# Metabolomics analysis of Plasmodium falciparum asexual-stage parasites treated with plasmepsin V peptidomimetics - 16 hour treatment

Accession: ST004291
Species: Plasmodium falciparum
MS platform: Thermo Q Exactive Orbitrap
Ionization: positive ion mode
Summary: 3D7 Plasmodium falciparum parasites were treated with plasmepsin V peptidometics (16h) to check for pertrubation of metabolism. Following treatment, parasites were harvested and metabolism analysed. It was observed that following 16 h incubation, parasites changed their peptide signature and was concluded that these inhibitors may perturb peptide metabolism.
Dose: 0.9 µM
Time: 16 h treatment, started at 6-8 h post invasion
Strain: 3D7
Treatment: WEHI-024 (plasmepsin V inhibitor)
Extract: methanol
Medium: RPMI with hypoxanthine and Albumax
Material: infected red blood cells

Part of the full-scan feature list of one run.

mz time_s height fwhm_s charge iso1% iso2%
1012.736 119 4.1e4 14 - - -
874.302 120 4.6e4 15 - - -
212.033 120 3.6e4 9 - - -
1095.743 120 3.5e4 7 - - -
340.189 121 6.0e4 6 - - -
343.306 121 5.8e4 9 - - -
389.811 121 3.9e4 19 - - -
128.972 121 3.3e4 5 - - -
833.783 122 3.7e4 8 - - -
969.274 122 3.7e4 22 - - -
453.410 123 4.9e4 5 - - -
348.773 123 3.5e4 6 - - -
844.773 125 3.5e4 26 - - -
340.178 126 4.1e4 5 - - -
227.131 126 3.3e4 5 - - -
227.199 127 4.9e4 8 - - -
539.847 127 4.3e4 21 - - -
801.310 127 4.2e4 20 - - -
928.756 128 3.5e4 17 - - -
128.961 128 3.4e4 13 - - -
241.154 130 4.1e4 20 - - -
142.086 130 3.3e4 8 - - -
227.151 131 3.6e4 7 - - -
128.970 132 6.5e4 7 - - -
1262.708 132 3.8e4 15 - - -
340.839 132 3.8e4 8 - - -
475.873 132 3.7e4 10 - - -
362.742 133 8.4e4 12 - - -
843.303 133 5.5e4 13 - - -
235.921 133 4.5e4 32 - - -
1147.729 134 5.1e4 51 - - -
352.754 134 4.2e4 15 - - -
250.161 134 3.9e4 11 - - -
227.199 135 4.9e4 7 - - -
340.203 135 4.2e4 26 - - -
453.892 135 3.4e4 7 - - -
843.802 138 4.0e4 13 - - -
297.921 138 3.5e4 5 - - -
218.110 139 4.7e4 32 - - -
748.329 139 3.4e4 10 - - -
506.873 139 5.6e4 19 - - -
885.793 140 5.0e4 25 - - -
373.233 141 4.9e4 42 - - -
1116.733 141 4.3e4 14 - - -
1074.738 142 5.9e4 17 - - -
696.817 142 4.3e4 18 - - -
495.882 144 4.8e4 14 - - -
1053.257 145 3.7e4 5 - - -
549.868 145 3.6e4 6 - - -
633.348 146 3.7e4 9 - - -
226.180 146 3.3e4 14 - - -
791.790 148 3.9e4 8 - - -
623.828 148 3.7e4 29 - - -
790.320 149 3.9e4 13 - - -
875.772 149 3.9e4 15 - - -
622.356 149 3.5e4 6 - - -
340.191 151 6.1e4 5 - - -
128.938 151 5.3e4 3 - - -
128.963 151 4.1e4 12 - - -
340.302 152 5.5e4 12 - - -
698.541 153 3.4e4 9 - - -
801.310 154 4.2e4 7 2 134 -
340.328 155 6.0e4 8 - - -
227.212 155 4.3e4 8 - - -
1063.748 157 5.4e4 54 - - -
844.772 157 3.7e4 26 - - -
1053.760 158 3.4e4 13 - - -
1114.758 159 7.2e4 167 - - -
517.865 159 4.2e4 11 - - -
340.191 160 5.4e4 12 - - -
464.835 160 4.7e4 18 - - -
319.903 160 3.5e4 6 - - -
958.282 160 3.4e4 18 - - -
340.339 161 6.1e4 9 - - -
1011.267 161 5.0e4 9 - - -
128.938 161 4.9e4 8 - - -
227.152 161 4.2e4 7 - - -
128.943 161 4.1e4 28 - - -
124.087 161 3.5e4 13 - - -
128.935 162 3.9e4 11 - - -
352.754 162 3.4e4 5 - - -
527.886 163 4.6e4 15 - - -
1032.749 163 4.5e4 25 - - -
1200.714 164 4.0e4 27 - - -
696.817 164 5.2e4 13 - - -
759.319 164 3.6e4 15 - - -
927.783 164 3.5e4 11 - - -
453.409 165 5.5e4 17 - - -
128.963 165 3.7e4 10 - - -
227.138 166 3.4e4 6 - - -
235.921 167 4.3e4 9 - - -
173.081 167 4.3e4 9 - - -
969.775 167 3.8e4 9 - - -
250.161 167 3.5e4 16 - - -
959.753 167 3.5e4 20 - - -
163.133 167 3.4e4 10 - - -
675.338 167 3.4e4 10 - - -
790.319 168 5.1e4 12 - - -
1231.708 168 4.0e4 18 - - -
453.892 169 3.3e4 6 - - -
717.329 170 4.0e4 5 - - -
874.302 170 3.9e4 8 - - -
413.288 171 4.7e4 16 - - -
497.855 171 3.4e4 8 - - -
885.291 173 4.4e4 10 - - -
340.179 174 5.9e4 4 - - -
128.936 174 5.7e4 8 - - -
340.302 174 5.1e4 18 - - -
128.970 174 4.9e4 13 - - -
340.327 174 4.8e4 11 - - -
227.131 174 4.3e4 5 - - -
1000.274 174 3.9e4 4 - - -
128.962 174 3.8e4 20 - - -
453.409 175 4.7e4 11 - - -
875.772 175 3.5e4 22 - - -
227.138 177 4.1e4 7 - - -
128.973 177 4.1e4 11 - - -
1095.746 177 3.7e4 15 - - -
549.868 177 3.3e4 12 - - -
874.302 178 4.3e4 4 - - -
173.080 178 4.2e4 7 - - -
791.791 178 3.7e4 17 - - -
844.773 178 3.5e4 14 - - -
193.143 178 3.4e4 17 - - -
341.885 178 3.4e4 8 - - -
706.339 179 3.7e4 7 - - -
928.754 180 4.2e4 6 - - -
475.873 180 4.2e4 26 - - -
801.310 180 3.8e4 15 - - -
227.199 181 4.7e4 17 - - -
348.772 181 3.3e4 13 - - -
435.855 182 5.0e4 15 - - -
128.943 182 3.8e4 16 - - -
128.963 182 3.6e4 22 - - -
185.042 182 3.6e4 11 - - -
151.032 184 5.6e4 21 - - -
297.921 184 3.3e4 31 - - -
990.755 185 7.4e4 58 - - -
340.190 185 5.9e4 8 - - -
128.937 185 4.7e4 8 - - -
405.198 186 8.2e4 163 - - -
275.913 186 3.9e4 6 - - -
497.307 186 3.3e4 12 - - -
373.232 187 4.9e4 57 - - -
177.091 187 4.6e4 50 - - -
393.311 187 3.8e4 10 - - -
195.065 188 4.9e4 5 - - -
358.892 189 1.3e5 211 - - -
612.835 189 5.4e4 35 - - -
682.518 190 4.7e4 45 - - -
227.138 190 4.3e4 8 - - -
453.237 190 3.9e4 8 - - -
1074.737 190 5.7e4 19 - - -
717.829 190 5.3e4 26 - - -
1147.726 190 5.1e4 15 - - -
581.836 190 5.0e4 6 - - -
1200.713 190 4.1e4 28 - - -
780.800 191 4.2e4 14 - - -
452.359 192 4.8e4 6 - - -
185.042 192 4.4e4 11 - - -
128.970 192 3.6e4 4 - - -
770.311 192 3.5e4 4 - - -
251.164 193 6.3e4 24 - - -
495.882 193 5.1e4 7 - - -
349.265 193 4.0e4 10 2 36 -
317.172 193 3.6e4 9 - - -
166.975 193 3.5e4 10 - - -
665.817 193 3.3e4 4 - - -
212.033 193 3.3e4 8 - - -
528.855 194 4.5e4 20 - - -
833.783 194 3.6e4 13 - - -
633.849 195 4.7e4 13 - - -
1231.712 195 3.6e4 13 - - -
227.152 196 4.3e4 38 - - -
1041.764 197 6.9e4 22 - - -
393.863 197 6.4e4 51 - - -
1179.231 197 3.5e4 5 2 99 -
1083.755 198 4.9e4 11 - - -
1158.720 198 4.3e4 14 - - -
723.473 198 4.2e4 8 - - -
300.204 198 3.8e4 7 - - -
241.154 198 3.7e4 6 - - -
707.808 198 3.7e4 6 - - -
398.884 199 5.8e4 24 - - -
1022.254 199 3.5e4 7 - - -
592.831 200 7.6e4 38 - - -
130.958 200 5.3e4 31 - - -
665.818 200 3.4e4 11 - - -
453.447 201 4.7e4 7 - - -
227.199 201 4.6e4 17 - - -
664.347 201 4.1e4 6 - - -
158.154 201 3.7e4 14 - - -
499.827 201 3.6e4 17 - - -
239.089 202 4.2e4 21 - - -
1262.710 202 4.0e4 24 - - -
342.265 202 3.6e4 10 - - -
128.972 202 3.4e4 8 - - -
249.206 203 3.4e4 9 - - -
340.180 204 7.8e4 5 - - -
128.936 204 6.6e4 6 - - -
118.086 204 6.5e4 62 - - -
340.327 204 5.7e4 6 - - -
227.212 204 5.1e4 7 - - -
1273.701 204 5.0e4 7 - - -
128.969 204 4.9e4 10 - - -
284.222 204 4.4e4 29 - - -
304.248 204 3.7e4 6 - - -
1001.745 204 3.5e4 11 - - -
1178.731 205 6.6e4 12 - - -
759.320 205 5.1e4 8 - - -
128.943 205 4.4e4 20 - - -
675.338 207 3.5e4 7 - - -
100.112 208 5.5e4 16 - - -
698.793 208 3.9e4 5 - - -
95.165 212 3.9e4 9 - - -
819.510 213 6.4e4 10 - - -
1046.451 214 6.7e4 9 - - -
793.494 214 1.1e5 9 1 53 -
986.465 214 8.1e4 8 1 92 -
87.839 214 7.8e4 4 - - -
821.531 214 5.9e4 4 - - -
93.284 214 4.1e4 4 - - -
816.566 215 2.3e5 12 1 36 -
719.462 215 2.3e5 12 1 40 -
962.469 215 2.1e5 13 1 47 -
1002.768 215 1.0e5 10 1 71 -
876.471 215 9.0e4 13 - - -
886.550 215 8.2e4 8 - - -
795.514 215 7.6e4 6 - - -
239.139 215 7.5e4 28 - - -
95.391 215 6.9e4 6 - - -
193.095 215 6.8e4 6 - - -
767.558 216 3.1e5 6 - - -
842.581 216 2.4e5 10 1 38 -
1004.783 216 2.1e5 10 - - -
854.489 216 2.1e5 11 1 59 -
747.493 216 2.0e5 9 1 38 -
884.534 216 1.9e5 12 - - -
1030.800 216 1.7e5 9 1 60 -
797.527 216 1.7e5 8 - - -
771.511 216 1.7e5 9 - - -
904.500 216 1.6e5 15 1 60 -
902.574 216 1.5e5 7 - - -
598.485 216 1.2e5 9 - - -
931.523 216 1.2e5 7 - - -
624.501 216 1.2e5 10 - - -
864.568 216 1.1e5 11 - - -
1028.786 216 1.1e5 8 1 71 -
741.442 216 9.8e4 7 - - -
745.476 216 9.6e4 7 - - -
984.450 216 9.2e4 13 - - -
760.513 216 9.1e4 7 - - -
90.058 216 8.4e4 9 - - -
93.397 216 8.1e4 6 - - -
1009.739 216 7.2e4 5 - - -
95.167 216 6.8e4 11 - - -
679.570 216 4.3e4 4 - - -
1047.455 216 3.6e4 7 - - -
902.487 217 2.1e5 12 - - -
795.590 217 1.5e5 8 - - -
721.476 217 1.1e5 8 - - -
918.481 217 1.0e5 11 1 29 -
604.537 217 9.6e4 11 - - -
769.485 217 8.5e4 6 - - -
743.461 217 8.4e4 9 - - -
866.585 217 8.0e4 6 - - -
818.588 217 7.1e4 7 - - -
650.516 217 4.0e4 5 - - -
850.549 217 3.7e4 6 - - -
887.560 218 2.0e5 9 1 58 -
87.839 218 1.3e5 6 - - -
92.836 218 1.3e5 11 - - -
352.253 218 1.2e5 6 - - -
848.539 218 1.0e5 6 - - -
853.559 218 9.7e4 6 - - -
828.471 218 8.2e4 6 - - -
855.575 218 8.0e4 6 - - -
203.134 218 6.2e4 7 - - -
863.558 219 2.8e5 10 - - -
92.949 219 2.8e5 11 - - -
92.725 219 2.7e5 12 - - -
876.556 219 2.6e5 11 1 45 -
808.509 219 2.6e5 14 1 74 -
697.475 219 2.1e5 10 - - -
575.501 219 1.7e5 10 - - -
90.279 219 1.6e5 10 - - -
1005.789 219 1.6e5 8 - - -
723.491 219 1.5e5 10 - - -
93.060 219 1.5e5 10 - - -
799.543 219 1.4e5 10 - - -
93.173 219 1.3e5 9 - - -
721.555 219 1.1e5 6 - - -
90.505 219 1.0e5 10 - - -
606.553 219 7.1e4 8 - - -
87.615 219 4.9e4 5 - - -
93.508 219 3.4e4 6 - - -
826.558 220 3.0e5 10 - - -
882.603 220 2.1e5 8 - - -
695.460 220 2.1e5 11 1 43 -
885.542 220 2.1e5 10 - - -
627.532 220 1.9e5 8 - - -
806.493 220 1.6e5 12 - - -
830.491 220 1.3e5 12 - - -
628.537 220 1.3e5 6 - - -
781.596 220 1.1e5 6 - - -
574.483 220 1.1e5 6 - - -
930.603 220 8.6e4 6 - - -
87.951 220 4.6e4 6 - - -
603.532 221 2.4e5 11 - - -
578.521 221 2.2e5 7 - - -
880.589 221 1.7e5 10 1 89 -
903.492 221 1.5e5 13 - - -
601.517 221 1.4e5 5 - - -
906.516 221 1.2e5 10 - - -
878.568 221 1.1e5 8 - - -
625.512 221 9.3e4 11 - - -
369.351 222 3.0e5 10 - - -
605.547 222 2.1e5 9 - - -
798.534 222 1.8e5 6 - - -
1195.820 222 1.5e5 6 - - -
339.290 222 1.5e5 6 - - -
599.500 222 1.4e5 13 - - -
313.273 222 1.3e5 5 - - -
92.722 222 6.3e4 12 - - -
586.539 223 3.0e5 6 - - -
854.571 223 2.1e5 8 - - -
87.623 223 2.0e5 3 - - -
772.517 223 1.8e5 16 - - -
688.584 223 1.7e5 6 - - -
608.524 223 1.4e5 5 - - -
617.510 224 2.3e5 5 - - -
87.287 224 2.0e5 4 - - -
628.603 224 1.8e5 6 - - -
641.302 224 1.8e5 3 - - -
634.612 224 1.2e5 11 - - -
697.363 225 2.6e5 4 - - -
622.611 225 2.6e5 6 - - -
1194.813 225 2.2e5 7 - - -
90.177 225 2.1e5 4 - - -
644.594 225 1.0e5 8 - - -
829.552 225 2.6e5 6 - - -
800.552 225 2.5e5 3 - - -
213.098 225 2.3e5 23 - - -
670.611 225 2.0e5 6 - - -
86.726 225 1.1e5 13 - - -
87.735 226 2.5e5 7 - - -
816.638 226 2.4e5 6 - - -
89.953 226 2.3e5 5 - - -
815.627 226 2.1e5 7 - - -
352.253 226 1.1e5 5 - - -
822.635 227 2.1e5 5 - - -
89.730 227 1.5e5 6 - - -
90.408 227 1.3e5 7 - - -
664.457 228 3.1e5 10 - - -
86.728 228 2.6e5 22 - - -
331.254 228 1.5e5 13 - - -
189.892 228 1.4e5 28 - - -
727.546 228 1.4e5 10 - - -
798.601 229 3.1e5 5 - - -
89.954 230 1.4e5 5 - - -
87.735 231 3.1e5 7 - - -
739.507 231 1.6e5 18 - - -
90.290 232 1.8e5 14 - - -
89.730 232 1.1e5 9 - - -
90.178 233 2.3e5 4 - - -
89.618 234 3.0e5 6 - - -
721.553 234 2.9e5 6 - - -
526.883 234 1.6e5 5 - - -
90.520 234 1.2e5 8 - - -
380.874 234 1.0e5 10 - - -
792.543 235 1.9e5 6 - - -
447.383 235 1.3e5 18 - - -
576.410 235 1.3e5 9 - - -
189.640 235 1.3e5 16 - - -
676.542 236 2.6e5 4 - - -
532.384 236 1.3e5 6 - - -
184.066 237 2.4e5 23 - - -
800.668 237 1.5e5 10 - - -
90.178 237 1.4e5 12 - - -
614.590 238 3.0e5 12 - - -
785.866 238 2.8e5 6 - - -
737.579 238 2.5e5 18 - - -
190.144 238 2.3e5 27 - - -
789.676 238 2.3e5 64 - - -
184.075 238 2.2e5 28 - - -
631.897 239 2.4e5 6 - - -
90.520 239 2.1e5 6 - - -
725.453 239 1.4e5 5 - - -
276.727 239 1.4e5 15 - - -
620.434 240 9.5e4 5 - - -
690.988 241 3.1e5 6 - - -
763.349 241 3.1e5 6 - - -
375.154 241 1.4e5 11 - - -
670.755 242 2.9e5 7 - - -
631.734 242 2.7e5 11 - - -
820.540 242 2.6e5 24 - - -
733.615 242 2.0e5 46 - - -
640.223 242 1.1e5 7 - - -
641.206 243 2.8e5 4 - - -
739.796 243 2.1e5 10 - - -
